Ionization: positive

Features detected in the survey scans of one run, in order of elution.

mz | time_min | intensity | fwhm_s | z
350.830 | 3.02 | 8.3e3 | 3 | -
100.110 | 3.02 | 7.2e3 | 2 | -
77.038 | 3.02 | 6.3e3 | 1 | -
86.096 | 3.02 | 3.9e3 | 1 | -
255.945 | 3.02 | 1.3e4 | 10 | -
158.961 | 3.02 | 5.8e3 | 42 | -
321.066 | 3.02 | 4.7e3 | 2 | -
176.554 | 3.02 | 4.3e3 | 23 | -
328.165 | 3.03 | 5.1e3 | 3 | 3
272.933 | 3.03 | 6.7e3 | 2 | -
494.750 | 3.03 | 5.9e3 | 2 | 2
613.341 | 3.03 | 4.5e3 | 2 | -
491.746 | 3.03 | 3.5e3 | 3 | -
283.096 | 3.04 | 1.5e4 | 2 | -
142.052 | 3.04 | 1.1e4 | 1 | -
608.383 | 3.04 | 7.9e3 | 2 | -
301.105 | 3.04 | 6.6e3 | 1 | -
204.121 | 3.04 | 5.8e3 | 3 | -
236.999 | 3.04 | 4.8e3 | 11 | -
260.083 | 3.04 | 3.7e3 | 2 | -
226.105 | 3.04 | 9.3e3 | 5 | -
140.106 | 3.05 | 3.8e3 | 2 | -
520.270 | 3.05 | 4.2e3 | 2 | -
269.163 | 3.06 | 6.6e3 | 2 | -
316.126 | 3.06 | 5.1e3 | 2 | -
344.252 | 3.06 | 3.7e3 | 4 | -
352.985 | 3.07 | 4.9e3 | 3 | -
961.373 | 3.07 | 4.5e3 | 2 | -
961.779 | 3.07 | 3.9e3 | 2 | -
408.211 | 3.07 | 3.4e3 | 2 | -
200.039 | 3.08 | 2.3e4 | 2 | 1
264.055 | 3.08 | 2.2e4 | 3 | -
123.526 | 3.08 | 2.1e4 | 2 | -
177.022 | 3.08 | 2.1e4 | 2 | -
334.974 | 3.08 | 1.7e4 | 3 | 1
186.043 | 3.08 | 1.3e4 | 1 | 2
455.032 | 3.08 | 1.0e4 | 2 | -
132.531 | 3.08 | 8.2e3 | 2 | -
268.013 | 3.08 | 7.8e3 | 3 | -
235.043 | 3.08 | 7.7e3 | 3 | -
103.012 | 3.08 | 7.1e3 | 2 | -
165.502 | 3.08 | 5.9e3 | 3 | -
209.554 | 3.08 | 4.7e3 | 3 | -
961.574 | 3.08 | 4.6e3 | 2 | -
393.060 | 3.08 | 4.3e3 | 2 | -
115.536 | 3.08 | 4.3e3 | 2 | -
575.089 | 3.08 | 4.0e3 | 2 | -
223.026 | 3.08 | 7.6e3 | 3 | -
112.016 | 3.08 | 7.3e3 | 3 | -
174.508 | 3.08 | 7.2e3 | 3 | -
235.046 | 3.08 | 7.0e3 | 3 | -
302.984 | 3.08 | 5.3e3 | 2 | -
211.033 | 3.08 | 4.4e3 | 2 | -
234.535 | 3.08 | 3.5e3 | 2 | -
144.987 | 3.08 | 3.4e3 | 2 | -
627.666 | 3.08 | 3.2e3 | 3 | -
260.185 | 3.09 | 5.6e3 | 2 | -
255.013 | 3.09 | 4.2e3 | 2 | -
627.323 | 3.09 | 3.6e3 | 3 | -
104.008 | 3.09 | 3.2e3 | 57 | -
336.166 | 3.09 | 2.3e4 | 2 | 1
652.405 | 3.09 | 6.0e3 | 2 | -
326.065 | 3.09 | 3.8e3 | 2 | -
280.143 | 3.10 | 1.5e4 | 2 | -
423.574 | 3.10 | 8.1e3 | 2 | -
539.304 | 3.10 | 5.1e3 | 2 | 3
218.974 | 3.10 | 4.7e3 | 4 | -
120.080 | 3.11 | 9.9e3 | 3 | 1
505.591 | 3.11 | 5.5e3 | 3 | 3
486.585 | 3.11 | 3.3e3 | 2 | -
243.206 | 3.11 | 1.6e4 | 2 | -
556.328 | 3.12 | 4.5e3 | 3 | 3
470.762 | 3.12 | 1.5e4 | 2 | 2
506.273 | 3.12 | 4.6e3 | 3 | 2
538.249 | 3.12 | 4.2e3 | 2 | -
506.519 | 3.12 | 4.0e3 | 2 | 2
288.055 | 3.13 | 5.6e3 | 3 | -
270.043 | 3.13 | 5.3e3 | 3 | -
294.159 | 3.13 | 1.0e4 | 2 | 1
316.051 | 3.13 | 4.3e3 | 45 | -
115.053 | 3.13 | 3.4e3 | 3 | -
258.133 | 3.14 | 2.2e4 | 2 | 1
273.166 | 3.14 | 1.6e4 | 3 | 1
165.046 | 3.14 | 6.8e3 | 235 | -
117.069 | 3.14 | 4.3e3 | 3 | -
212.127 | 3.14 | 4.2e3 | 2 | -
713.687 | 3.14 | 9.1e3 | 1 | 3
217.104 | 3.14 | 8.2e3 | 3 | -
713.420 | 3.14 | 7.2e3 | 2 | -
357.213 | 3.14 | 4.6e3 | 3 | -
696.436 | 3.14 | 3.5e3 | 2 | -
301.071 | 3.14 | 3.4e3 | 8 | -
229.142 | 3.15 | 2.2e4 | 6 | 1
308.138 | 3.15 | 1.3e4 | 2 | 1
559.344 | 3.15 | 8.2e3 | 2 | -
235.122 | 3.15 | 6.1e3 | 2 | -
291.112 | 3.15 | 4.4e3 | 6 | -
268.063 | 3.15 | 3.4e3 | 4 | -
260.185 | 3.15 | 8.8e3 | 2 | -
460.254 | 3.16 | 5.2e3 | 2 | -
